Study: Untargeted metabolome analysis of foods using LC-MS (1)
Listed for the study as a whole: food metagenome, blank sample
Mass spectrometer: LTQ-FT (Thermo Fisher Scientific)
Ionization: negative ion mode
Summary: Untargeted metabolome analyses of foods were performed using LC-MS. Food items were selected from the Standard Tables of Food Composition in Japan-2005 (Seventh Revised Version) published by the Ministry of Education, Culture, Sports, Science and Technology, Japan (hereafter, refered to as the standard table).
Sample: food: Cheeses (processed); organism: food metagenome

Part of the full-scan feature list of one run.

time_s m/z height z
3058 1128.607 2.3e5 2
3058 1108.095 2.3e5 2
3060 751.329 9.6e5 1
3067 1224.552 1.8e5 1
3071 986.467 3.7e5 1
3078 978.410 2.1e5 1
3090 1369.241 3.8e6 2
3090 1409.715 5.5e5 1
3094 1107.560 2.0e5 1
3096 1050.491 1.5e6 1
3096 1050.468 8.4e5 1
3097 1050.531 5.8e7 1
3109 1328.730 2.5e5 -
3109 1344.715 1.8e5 -
3114 1325.722 7.4e6 2
3119 951.464 1.0e6 1
3120 1156.623 4.7e6 2
3133 1431.751 6.4e5 1
3133 1360.258 2.4e5 2
3135 654.325 4.4e5 1
3140 930.512 3.1e5 1
3146 663.444 4.6e5 1
3149 1316.741 2.9e5 2
3152 964.514 1.7e5 1
3156 1093.575 2.3e5 1
3169 1099.597 1.9e6 2
3176 1064.612 6.0e5 1
3178 1050.529 4.0e5 1
3196 978.407 1.8e6 1
3196 1004.518 3.1e5 1
3204 1418.778 5.0e5 2
3204 1395.776 2.9e5 2
3206 1045.536 3.1e5 1
3216 810.318 1.9e5 1
3218 976.469 2.4e5 2
3224 1208.600 1.9e5 1
3254 976.468 3.1e5 2
3273 876.411 4.3e6 1
3277 782.370 2.5e5 2
3294 1197.595 2.2e6 1
